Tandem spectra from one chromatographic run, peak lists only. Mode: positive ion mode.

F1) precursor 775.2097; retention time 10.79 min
peak,Ion m/z,I(rel)
1,760.528,586
2,737.505,548
3,726.498,398
4,711.806,473
5,711.493,548
6,697.471,452
7,697.140,1000
8,696.804,576
9,570.368,381
10,525.355,391
11,519.333,426
12,505.340,391
13,496.322,440
14,454.284,473
15,438.287,638
16,431.272,370
17,409.264,497
18,380.246,506
19,186.126,362
20,157.105,537
21,115.078,440
22,99.083,482

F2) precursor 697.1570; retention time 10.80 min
peak,Ion m/z,I(rel)
1,679.459,956
2,651.428,663
3,621.419,515
4,563.376,586
5,540.359,593
6,511.337,558
7,505.331,669
8,496.328,649
9,482.315,703
10,453.289,834
11,447.292,947
12,438.288,1000
13,424.271,604
14,419.260,586
15,409.265,518
16,395.252,596
17,389.250,556
18,380.247,527
19,175.135,691
20,117.094,601

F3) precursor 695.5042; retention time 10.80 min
peak,Ion m/z,I(rel)
1,693.709,515
2,693.458,914
3,693.208,1000
4,693.139,535
5,692.960,634
6,692.466,770
7,679.456,867
8,621.414,673
9,563.381,742
10,505.332,708
11,496.327,581
12,482.315,565
13,467.309,519
14,453.794,565
15,453.296,686
16,447.292,628
17,438.284,615
18,395.249,612
19,389.249,735
20,380.245,664
21,175.133,533
22,117.094,582

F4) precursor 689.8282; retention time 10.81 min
peak,Ion m/z,I(rel)
1,648.450,555
2,540.856,412
3,525.353,430
4,511.337,715
5,505.335,479
6,496.330,570
7,482.314,634
8,477.296,411
9,467.306,688
10,453.797,614
11,453.295,1000
12,447.292,697
13,438.289,854
14,431.279,521
15,424.274,963
16,419.263,585
17,409.268,624
18,395.253,557
19,389.250,734
20,380.246,745
21,366.232,692
22,117.095,612

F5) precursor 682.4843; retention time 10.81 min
peak,Ion m/z,I(rel)
1,680.958,424
2,680.710,635
3,680.469,633
4,679.697,272
5,679.453,958
6,679.198,716
7,678.948,1000
8,678.693,251
9,621.420,258
10,563.374,263
11,505.337,240
12,489.323,313
13,467.314,353
14,460.305,332
15,447.293,386
16,433.277,276
17,409.270,259
18,389.253,384
19,186.127,253
20,175.134,343
21,157.125,349
22,117.094,344

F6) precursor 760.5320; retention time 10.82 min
peak,Ion m/z,I(rel)
1,758.760,477
2,758.524,580
3,757.516,604
4,756.843,640
5,712.159,586
6,711.815,1000
7,711.486,924
8,697.134,840
9,696.799,975
10,679.452,516
11,648.449,471
12,563.382,643
13,555.364,553
14,548.854,580
15,505.331,501
16,475.305,468
17,447.294,501
18,432.270,637
19,424.274,649
20,417.269,510
21,117.094,825
22,99.084,526

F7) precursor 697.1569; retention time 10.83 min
peak,Ion m/z,I(rel)
1,679.460,576
2,563.378,715
3,505.335,612
4,482.315,799
5,467.310,796
6,453.296,1000
7,447.293,831
8,438.292,573
9,424.273,698
10,419.262,619
11,409.268,731
12,395.252,829
13,389.250,932

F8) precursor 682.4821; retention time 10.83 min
peak,Ion m/z,I(rel)
1,680.969,652
2,680.714,736
3,680.467,708
4,679.453,916
5,679.197,702
6,678.946,1000
7,662.782,340
8,621.415,362
9,563.374,416
10,547.369,294
11,505.334,392
12,467.309,409
13,460.301,323
14,447.292,528
15,438.290,427
16,431.280,452
17,409.268,332
18,389.253,295
19,373.240,271
20,186.127,284
21,117.095,719
22,108.089,320

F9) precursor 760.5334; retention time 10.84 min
peak,Ion m/z,I(rel)
1,746.171,646
2,745.836,916
3,745.500,1000
4,741.176,671
5,737.501,693
6,711.484,558
7,697.138,775
8,696.802,812
9,679.457,756
10,621.419,646
11,563.376,906
12,562.363,555
13,447.293,721
14,433.277,574
15,432.268,536
16,409.270,611
17,175.136,577
18,157.125,787
19,133.091,540
20,117.094,843

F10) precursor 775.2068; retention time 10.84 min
peak,Ion m/z,I(rel)
1,760.849,415
2,760.518,701
3,760.182,1000
4,737.497,450
5,697.805,370
6,697.473,627
7,697.148,562
8,696.799,580
9,519.338,405
10,505.338,417
11,496.833,383
12,496.331,448
13,483.303,555
14,467.311,603
15,447.295,440
16,438.284,475
17,425.264,370
18,409.261,459
19,380.246,613
20,351.227,450
21,157.123,584
22,157.105,395

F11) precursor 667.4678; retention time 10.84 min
peak,Ion m/z,I(rel)
1,664.119,292
2,663.781,164
3,663.454,134
4,649.110,247
5,648.778,574
6,648.440,1000
7,648.110,897
8,621.418,181
9,563.376,164
10,505.330,128
11,496.330,148
12,467.306,138
13,447.291,244
14,438.287,131
15,437.273,107
16,409.268,214
17,389.252,210
18,380.248,193
19,175.133,135
20,157.123,166
21,117.093,147
22,108.090,105

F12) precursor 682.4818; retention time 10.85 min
peak,Ion m/z,I(rel)
1,680.972,442
2,680.719,633
3,680.465,690
4,679.456,1000
5,679.198,386
6,678.949,665
7,665.447,399
8,621.420,577
9,505.333,543
10,489.324,412
11,467.310,420
12,460.298,690
13,447.294,579
14,438.287,480
15,431.279,580
16,389.250,431
17,380.248,431
18,375.233,393
19,373.237,441
20,371.244,328
21,313.203,328
22,117.094,681

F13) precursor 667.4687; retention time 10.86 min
peak,Ion m/z,I(rel)
1,664.435,204
2,664.121,358
3,663.784,336
4,649.109,235
5,648.773,431
6,648.443,892
7,648.108,1000
8,621.413,257
9,563.375,379
10,554.371,196
11,505.333,347
12,496.330,186
13,467.304,251
14,447.295,387
15,438.287,329
16,409.270,223
17,389.254,287
18,380.247,233
19,175.135,287
20,157.127,252
21,117.096,301
22,108.090,223

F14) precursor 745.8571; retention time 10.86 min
peak,Ion m/z,I(rel)
1,743.503,365
2,737.496,475
3,726.497,450
4,697.472,1000
5,697.146,517
6,696.811,432
7,682.461,355
8,681.441,383
9,679.455,355
10,563.377,490
11,489.324,411
12,475.308,413
13,468.295,434
14,447.287,462
15,439.275,352
16,438.295,547
17,431.278,350
18,424.271,350
19,389.252,355
20,381.234,456
21,371.244,354
22,117.094,408

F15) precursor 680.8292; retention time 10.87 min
peak,Ion m/z,I(rel)
1,679.198,158
2,678.952,288
3,678.700,497
4,678.453,539
5,678.208,440
6,678.134,153
7,677.955,770
8,677.796,211
9,677.708,1000
10,677.458,589
11,621.416,128
12,518.342,135
13,491.320,124
14,489.317,187
15,460.303,134
16,447.290,184
17,438.290,159
18,433.276,149
19,431.276,138
20,402.262,119
21,373.237,122
22,117.095,126

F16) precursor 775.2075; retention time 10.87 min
peak,Ion m/z,I(rel)
1,760.852,646
2,760.514,852
3,760.180,1000
4,746.180,385
5,745.829,436
6,737.495,422
7,697.476,354
8,697.141,490
9,696.800,387
10,682.800,426
11,682.471,514
12,682.128,387
13,563.374,319
14,496.832,428
15,483.306,442
16,467.310,498
17,454.282,346
18,447.295,500
19,438.285,450
20,409.774,354
21,409.270,360
22,380.244,413

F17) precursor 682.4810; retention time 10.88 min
peak,Ion m/z,I(rel)
1,680.966,684
2,680.719,524
3,680.465,676
4,679.457,1000
5,665.447,481
6,621.416,614
7,563.374,622
8,547.362,482
9,505.332,575
10,489.322,486
11,467.312,531
12,460.303,481
13,447.291,781
14,438.288,557
15,433.277,477
16,431.277,721
17,409.266,639
18,402.259,677
19,389.249,650
20,380.247,514
21,375.235,533
22,117.095,568

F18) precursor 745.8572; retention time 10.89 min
peak,Ion m/z,I(rel)
1,737.500,631
2,731.167,478
3,704.459,530
4,696.796,818
5,682.457,466
6,679.453,622
7,563.376,537
8,555.362,1000
9,526.341,672
10,497.822,514
11,497.326,914
12,468.298,578
13,447.288,589
14,439.282,735
15,438.288,881
16,410.258,891
17,409.262,472
18,381.237,555
19,371.237,466
20,175.134,520
21,157.125,988
22,117.093,528

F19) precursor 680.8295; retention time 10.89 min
peak,Ion m/z,I(rel)
1,678.948,300
2,678.701,422
3,678.452,505
4,678.205,626
5,678.125,183
6,677.954,688
7,677.788,214
8,677.704,1000
9,677.456,552
10,665.446,210
11,549.359,159
12,518.342,170
13,505.333,185
14,489.320,230
15,467.309,212
16,460.299,200
17,447.293,299
18,433.277,165
19,431.282,250
20,409.269,170
21,375.233,208
22,175.137,165

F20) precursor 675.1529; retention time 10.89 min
peak,Ion m/z,I(rel)
1,563.376,412
2,547.363,400
3,525.353,606
4,505.332,513
5,496.328,442
6,489.321,740
7,467.307,733
8,460.801,564
9,460.300,1000
10,447.293,875
11,438.287,916
12,433.275,760
13,431.278,921
14,409.771,507
15,409.267,777
16,402.762,461
17,402.260,911
18,389.251,637
19,380.246,839
20,375.235,589
21,175.136,672
22,117.093,485

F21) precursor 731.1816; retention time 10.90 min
peak,Ion m/z,I(rel)
1,728.492,735
2,727.995,463
3,712.155,629
4,711.813,535
5,711.481,678
6,693.456,410
7,683.132,408
8,682.794,751
9,682.468,675
10,682.130,848
11,667.794,452
12,665.441,438
13,533.343,413
14,467.809,512
15,467.311,459
16,447.285,509
17,446.287,413
18,431.284,466
19,424.271,574
20,175.133,560
21,133.089,470
22,117.093,1000

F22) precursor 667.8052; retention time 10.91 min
peak,Ion m/z,I(rel)
1,648.445,492
2,648.108,378
3,621.416,720
4,563.378,761
5,554.374,466
6,525.351,610
7,505.335,919
8,496.330,756
9,467.811,343
10,467.310,967
11,447.293,1000
12,438.790,416
13,438.288,598
14,409.768,396
15,409.266,668
16,389.252,766
17,380.248,600
18,371.241,393
19,313.201,332
20,175.136,368
21,157.125,337
22,117.094,658

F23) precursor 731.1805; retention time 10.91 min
peak,Ion m/z,I(rel)
1,728.498,686
2,715.475,497
3,712.146,423
4,711.819,475
5,711.484,488
6,682.798,688
7,682.461,1000
8,682.117,828
9,679.460,554
10,563.377,403
11,562.369,433
12,505.334,529
13,504.327,631
14,496.327,408
15,467.311,518
16,453.300,429
17,447.290,419
18,446.284,486
19,417.262,661
20,388.243,405
21,313.202,395
22,117.095,784

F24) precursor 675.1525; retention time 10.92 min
peak,Ion m/z,I(rel)
1,671.703,457
2,525.353,454
3,518.343,532
4,505.335,376
5,496.331,529
6,489.320,647
7,467.310,659
8,460.800,415
9,460.303,719
10,447.293,593
11,438.789,348
12,438.289,703
13,433.280,637
14,431.281,1000
15,409.265,729
16,402.257,484
17,389.250,568
18,380.249,374
19,375.236,518
20,373.240,575
21,175.136,430
22,117.094,551

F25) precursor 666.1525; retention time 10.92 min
peak,Ion m/z,I(rel)
1,663.790,286
2,663.451,751
3,663.122,759
4,662.782,459
5,621.417,693
6,563.374,578
7,525.349,362
8,505.336,675
9,496.830,308
10,496.329,434
11,467.310,662
12,447.292,1000
13,438.792,351
14,438.291,740
15,409.268,654
16,389.252,499
17,380.247,537
18,371.241,314
19,351.228,384
20,313.202,293
21,175.136,365
22,117.095,425

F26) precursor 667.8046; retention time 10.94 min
peak,Ion m/z,I(rel)
1,621.418,804
2,563.378,612
3,505.336,668
4,496.329,474
5,467.814,428
6,467.309,827
7,447.291,1000
8,438.289,895
9,409.769,473
10,409.269,947
11,389.253,750
12,380.248,795
13,175.136,428
14,117.094,512

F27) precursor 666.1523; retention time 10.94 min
peak,Ion m/z,I(rel)
1,663.788,299
2,663.449,377
3,663.120,635
4,662.786,427
5,621.419,534
6,563.379,560
7,554.373,300
8,525.349,450
9,505.333,581
10,496.330,309
11,467.810,376
12,467.309,513
13,447.293,1000
14,438.794,372
15,438.288,395
16,409.771,341
17,409.267,552
18,389.251,631
19,380.247,411
20,371.241,277
21,175.136,330
22,117.094,310

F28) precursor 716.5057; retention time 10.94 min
peak,Ion m/z,I(rel)
1,714.976,715
2,714.734,403
3,714.484,1000
4,714.233,966
5,714.158,174
6,713.983,570
7,713.815,158
8,712.823,200
9,709.469,198
10,697.478,387
11,697.140,485
12,696.809,507
13,668.462,165
14,668.126,233
15,667.792,479
16,667.450,202
17,563.377,164
18,505.340,166
19,467.306,182
20,447.290,233
21,389.252,201
22,132.105,158

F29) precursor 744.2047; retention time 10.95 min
peak,Ion m/z,I(rel)
1,741.497,418
2,741.167,739
3,740.986,224
4,740.834,1000
5,740.494,729
6,740.147,233
7,737.501,255
8,682.462,271
9,682.128,278
10,679.452,244
11,667.791,407
12,667.454,344
13,584.388,237
14,526.342,238
15,505.336,274
16,497.825,232
17,497.323,252
18,496.328,222
19,468.299,302
20,467.305,282
21,438.286,361
22,186.127,259

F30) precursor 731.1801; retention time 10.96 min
peak,Ion m/z,I(rel)
1,682.468,544
2,682.134,635
3,679.456,673
4,621.416,629
5,533.350,479
6,505.336,667
7,504.332,575
8,496.331,611
9,475.305,924
10,467.307,575
11,447.290,819
12,446.287,1000
13,438.288,850
14,417.262,593
15,409.263,823
16,405.246,557
17,389.253,504
18,117.095,663

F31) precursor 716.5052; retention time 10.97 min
peak,Ion m/z,I(rel)
1,714.981,709
2,714.734,583
3,714.484,978
4,714.229,1000
5,713.981,907
6,697.138,337
7,696.808,345
8,679.460,188
9,668.127,273
10,667.788,447
11,667.456,370
12,621.417,187
13,563.373,195
14,540.356,221
15,511.339,220
16,482.317,248
17,467.310,168
18,453.294,252
19,447.293,365
20,438.293,165
21,380.248,192
22,117.094,283

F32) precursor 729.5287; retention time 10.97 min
peak,Ion m/z,I(rel)
1,726.825,418
2,726.489,1000
3,726.159,833
4,725.991,216
5,725.819,382
6,682.468,294
7,682.128,207
8,679.458,239
9,667.460,207
10,621.423,281
11,563.374,208
12,533.352,300
13,504.329,191
14,475.306,209
15,447.295,334
16,446.285,192
17,438.288,304
18,417.263,218
19,409.269,209
20,389.250,189
21,388.241,216
22,380.248,197

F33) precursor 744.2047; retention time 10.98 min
peak,Ion m/z,I(rel)
1,741.496,423
2,741.245,466
3,741.165,693
4,740.983,390
5,740.829,668
6,740.740,403
7,740.493,1000
8,739.478,304
9,716.824,289
10,716.489,365
11,682.464,330
12,668.121,320
13,667.787,454
14,505.334,309
15,496.329,303
16,468.297,488
17,467.310,392
18,447.288,514
19,439.277,402
20,410.253,330
21,409.266,504
22,389.251,294

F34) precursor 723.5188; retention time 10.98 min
peak,Ion m/z,I(rel)
1,721.818,140
2,721.473,151
3,701.809,133
4,682.797,155
5,682.130,160
6,668.457,290
7,668.126,824
8,667.790,1000
9,667.456,984
10,533.351,137
11,504.330,236
12,475.310,242
13,447.291,171
14,446.290,254
15,438.290,224
16,417.772,146
17,417.264,192
18,409.267,158
19,389.251,155
20,388.243,142
21,233.177,132
22,117.094,234

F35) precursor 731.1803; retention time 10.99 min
peak,Ion m/z,I(rel)
1,716.494,623
2,716.158,639
3,667.795,590
4,667.457,597
5,621.419,792
6,563.378,636
7,562.371,587
8,533.346,700
9,505.339,597
10,504.329,642
11,475.309,697
12,467.311,665
13,447.292,1000
14,446.788,676
15,446.292,765
16,438.290,703
17,417.263,944
18,389.253,833
19,388.246,646
20,359.225,622
21,117.094,628

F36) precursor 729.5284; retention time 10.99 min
peak,Ion m/z,I(rel)
1,726.827,427
2,726.494,922
3,726.160,1000
4,725.820,577
5,682.474,296
6,679.466,443
7,667.463,275
8,591.385,303
9,563.381,323
10,525.361,279
11,505.335,260
12,504.330,327
13,475.315,285
14,467.310,335
15,447.298,385
16,446.289,467
17,438.284,285
18,417.268,335
19,389.255,341
20,388.241,272
21,175.137,348
22,117.094,326

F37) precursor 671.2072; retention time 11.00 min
peak,Ion m/z,I(rel)
1,671.199,36
2,669.130,54
3,668.797,153
4,668.463,377
5,668.128,881
6,667.793,1000
7,667.459,229

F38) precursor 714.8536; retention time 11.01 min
peak,Ion m/z,I(rel)
1,712.484,391
2,712.155,684
3,711.816,774
4,711.473,415
5,668.137,380
6,667.794,1000
7,667.458,870
8,651.441,289
9,621.417,356
10,525.353,355
11,511.335,379
12,505.337,307
13,482.313,586
14,467.310,392
15,453.299,357
16,447.298,565
17,438.289,525
18,424.278,559
19,409.269,422
20,395.254,349
21,389.251,367
22,117.095,408

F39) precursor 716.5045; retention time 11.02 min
peak,Ion m/z,I(rel)
1,714.982,361
2,714.733,471
3,714.484,821
4,714.232,1000
5,713.980,792
6,668.131,368
7,667.788,479
8,667.458,348
9,621.423,374
10,511.337,382
11,505.335,334
12,482.318,496
13,477.305,371
14,467.313,361
15,453.296,457
16,447.293,393
17,438.290,344
18,424.275,456
19,409.268,375
20,395.256,333
21,389.249,314
22,380.251,379

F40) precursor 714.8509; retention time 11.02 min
peak,Ion m/z,I(rel)
1,712.154,424
2,711.819,1000
3,711.481,665
4,668.130,564
5,667.791,886
6,667.458,764
7,651.429,383
8,621.421,372
9,563.378,433
10,525.346,376
11,505.339,538
12,482.316,465
13,467.308,441
14,453.800,401
15,453.295,379
16,447.291,658
17,438.288,378
18,424.276,472
19,409.270,367
20,389.253,370
21,380.247,369
22,117.094,385

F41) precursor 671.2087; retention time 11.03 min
peak,Ion m/z,I(rel)
1,669.132,46
2,668.795,155
3,668.461,386
4,668.127,865
5,667.793,1000
6,667.458,207

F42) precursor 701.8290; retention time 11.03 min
peak,Ion m/z,I(rel)
1,700.205,142
2,699.481,127
3,698.139,140
4,683.472,241
5,683.129,271
6,682.800,377
7,682.466,1000
8,682.213,211
9,682.132,880
10,681.949,191
11,679.463,180
12,505.332,173
13,467.315,140
14,460.305,143
15,447.302,160
16,409.271,190
17,233.175,129
18,175.135,187
19,157.123,129
20,132.105,219
21,117.094,201
22,108.090,139

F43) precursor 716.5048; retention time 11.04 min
peak,Ion m/z,I(rel)
1,714.976,494
2,714.732,591
3,714.481,1000
4,714.233,964
5,713.980,589
6,709.468,419
7,679.463,412
8,667.792,530
9,563.374,304
10,511.337,427
11,505.333,307
12,496.327,344
13,467.810,295
14,467.309,389
15,453.294,503
16,447.292,401
17,424.274,443
18,419.265,340
19,395.256,417
20,389.252,421
21,380.245,355
22,117.094,298

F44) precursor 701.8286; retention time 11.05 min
peak,Ion m/z,I(rel)
1,683.136,229
2,682.804,367
3,682.462,1000
4,682.204,274
5,682.129,881
6,679.462,283
7,621.416,282
8,563.371,315
9,491.321,228
10,489.321,444
11,447.295,380
12,438.298,227
13,433.276,263
14,431.281,309
15,409.770,314
16,409.270,300
17,402.259,358
18,389.251,333
19,175.137,243
20,157.126,304
21,117.095,453
22,108.088,385

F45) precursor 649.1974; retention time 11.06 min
peak,Ion m/z,I(rel)
1,647.437,704
2,647.383,305
3,646.967,562
4,646.464,512
5,646.176,556
6,645.924,722
7,645.681,660
8,563.364,290
9,519.339,315
10,505.339,386
11,504.321,448
12,490.310,284
13,446.283,386
14,424.272,303
15,410.262,284
16,389.254,287
17,233.178,398
18,175.136,818
19,137.111,389
20,117.095,519
21,115.078,417
22,108.090,1000

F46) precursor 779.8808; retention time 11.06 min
peak,Ion m/z,I(rel)
1,776.200,300
2,767.519,290
3,760.846,329
4,760.514,302
5,731.504,587
6,731.169,627
7,730.836,793
8,717.159,324
9,716.828,408
10,716.487,899
11,716.154,1000
12,667.780,295
13,667.458,337
14,637.413,305
15,505.325,393
16,504.826,361
17,497.327,324
18,424.277,428
19,389.247,305
20,380.249,342
21,157.125,319
22,99.086,310

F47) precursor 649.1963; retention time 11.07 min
peak,Ion m/z,I(rel)
1,647.442,1000
2,646.461,393
3,646.429,346
4,646.179,661
5,645.932,603
6,645.680,648
7,620.414,342
8,606.390,336
9,505.333,502
10,490.324,515
11,487.322,298
12,483.308,353
13,453.294,346
14,447.290,359
15,395.252,417
16,391.230,363
17,389.252,305
18,367.217,380
19,233.177,400
20,186.129,376
21,117.094,519
22,108.090,817

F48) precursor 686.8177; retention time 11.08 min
peak,Ion m/z,I(rel)
1,683.805,103
2,683.465,221
3,683.134,245
4,682.794,53
5,679.470,65
6,671.703,72
7,671.444,95
8,671.192,120
9,670.943,79
10,668.793,66
11,668.459,169
12,668.127,604
13,667.790,1000
14,667.456,840
15,621.419,54
16,505.328,46
17,467.312,55
18,447.295,91
19,409.770,44
20,409.267,68
21,389.256,46
22,186.128,44

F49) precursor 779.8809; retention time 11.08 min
peak,Ion m/z,I(rel)
1,764.849,524
2,731.499,489
3,730.843,689
4,716.822,594
5,716.485,1000
6,716.159,457
7,701.810,873
8,701.471,460
9,667.780,590
10,667.459,575
11,665.443,378
12,548.353,454
13,519.333,403
14,439.275,362
15,438.288,622
16,432.280,590
17,381.237,438
18,175.137,514
19,157.127,445
20,117.095,445
21,115.078,416
22,99.084,517

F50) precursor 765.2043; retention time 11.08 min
peak,Ion m/z,I(rel)
1,762.496,289
2,762.267,302
3,761.862,242
4,761.780,293
5,761.518,278
6,746.173,351
7,745.841,490
8,745.511,358
9,717.157,255
10,716.824,1000
11,716.496,816
12,716.149,533
13,702.141,300
14,679.452,236
15,668.135,268
16,667.792,379
17,667.450,555
18,563.366,233
19,511.337,407
20,439.276,310
21,389.246,233
22,117.094,370

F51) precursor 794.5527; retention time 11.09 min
peak,Ion m/z,I(rel)
1,779.853,486
2,779.523,922
3,764.851,292
4,737.502,474
5,716.832,610
6,716.490,1000
7,716.156,572
8,701.812,309
9,679.463,353
10,668.126,497
11,667.799,329
12,570.376,292
13,496.339,292
14,467.320,451
15,447.291,315
16,438.788,410
17,396.246,613
18,389.249,318
19,351.228,457
20,186.130,306
21,115.078,286
22,99.084,361

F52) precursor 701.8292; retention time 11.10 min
peak,Ion m/z,I(rel)
1,679.461,1000
2,665.450,511
3,621.420,459
4,549.358,459
5,505.333,639
6,496.332,986
7,467.312,891
8,460.303,804
9,447.294,635
10,438.286,641
11,433.280,706
12,431.784,525
13,431.282,690
14,409.268,636
15,402.259,803
16,389.250,541
17,380.248,496
18,375.234,547
19,373.239,674
20,157.107,536
21,117.093,916
22,99.083,461

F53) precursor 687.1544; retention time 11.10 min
peak,Ion m/z,I(rel)
1,685.455,144
2,679.461,181
3,671.195,142
4,668.461,246
5,668.124,589
6,667.790,751
7,667.458,1000
8,621.414,128
9,525.355,123
10,505.340,149
11,496.329,181
12,467.810,122
13,467.306,201
14,447.293,212
15,438.285,156
16,429.286,120
17,409.267,183
18,389.254,178
19,380.244,148
20,175.134,119
21,115.079,151
22,108.090,112

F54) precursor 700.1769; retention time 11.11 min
peak,Ion m/z,I(rel)
1,697.474,494
2,697.212,698
3,697.145,339
4,696.961,1000
5,696.807,400
6,696.713,837
7,679.457,422
8,621.423,313
9,496.336,286
10,491.320,311
11,489.323,271
12,467.310,319
13,460.300,354
14,447.292,449
15,438.292,375
16,433.276,324
17,431.284,320
18,409.271,333
19,402.263,293
20,389.250,343
21,375.238,306
22,117.093,303

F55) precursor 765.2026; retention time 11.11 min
peak,Ion m/z,I(rel)
1,763.030,331
2,762.513,400
3,762.202,392
4,762.008,779
5,761.758,372
6,761.516,646
7,745.840,369
8,737.509,372
9,716.819,600
10,716.499,682
11,716.157,1000
12,701.803,423
13,701.478,631
14,680.456,308
15,497.321,438
16,482.315,310
17,467.306,513
18,438.788,344
19,175.137,400
20,157.128,331
21,133.088,364
22,117.096,308

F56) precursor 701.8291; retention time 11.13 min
peak,Ion m/z,I(rel)
1,679.460,723
2,621.421,730
3,563.375,687
4,505.337,775
5,496.327,573
6,491.318,673
7,489.321,671
8,467.809,668
9,467.313,727
10,460.805,544
11,460.304,831
12,447.292,934
13,438.287,1000
14,433.281,554
15,431.282,868
16,409.269,973
17,402.258,598
18,389.251,651
19,375.239,588
20,117.095,875

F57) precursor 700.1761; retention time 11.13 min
peak,Ion m/z,I(rel)
1,697.711,180
2,697.479,283
3,697.216,518
4,696.965,1000
5,696.714,756
6,696.466,190
7,679.456,304
8,665.448,146
9,621.420,183
10,563.379,150
11,518.344,178
12,505.335,150
13,496.330,189
14,489.317,319
15,467.307,164
16,460.301,223
17,447.296,253
18,431.279,234
19,402.260,250
20,375.239,197
21,373.237,152
22,117.094,180

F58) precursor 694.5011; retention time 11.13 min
peak,Ion m/z,I(rel)
1,692.955,522
2,692.720,716
3,692.469,1000
4,692.218,736
5,691.968,612
6,518.347,306
7,496.330,334
8,489.323,535
9,467.312,412
10,460.804,348
11,460.302,578
12,447.294,477
13,438.289,534
14,433.278,326
15,431.280,622
16,409.265,402
17,402.261,490
18,389.249,317
19,380.244,326
20,375.239,316
21,373.238,334
22,117.094,514

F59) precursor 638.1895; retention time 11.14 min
peak,Ion m/z,I(rel)
1,635.415,856
2,634.726,856
3,634.676,1000
4,610.516,827
5,454.283,817
6,407.232,731

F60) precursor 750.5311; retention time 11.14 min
peak,Ion m/z,I(rel)
1,747.510,417
2,747.248,399
3,731.498,394
4,731.170,368
5,730.833,818
6,729.736,353
7,716.492,348
8,707.725,494
9,702.486,734
10,702.145,1000
11,701.807,494
12,701.470,711
13,687.135,371
14,686.802,381
15,667.799,325
16,563.376,463
17,533.353,310
18,438.294,501
19,389.252,335
20,175.136,348
21,117.095,350
22,99.086,340

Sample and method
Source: Mus musculus
Acquired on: impact
Study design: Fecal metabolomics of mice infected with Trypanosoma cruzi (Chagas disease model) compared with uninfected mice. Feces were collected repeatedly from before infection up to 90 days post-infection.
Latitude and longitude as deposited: 32.84 N, 117.26 W
Time: day 3 post-infection
Infection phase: post
Health: Chagas disease (infected)
Material: feces
Extract: 50% methanol
Treatment: Trypanosoma cruzi infection (CL+Luc)
Method: LC-MS C18 positive ESI, maXis Impact
Tags: Chagas, fecal, Trypanosoma cruzi
Repository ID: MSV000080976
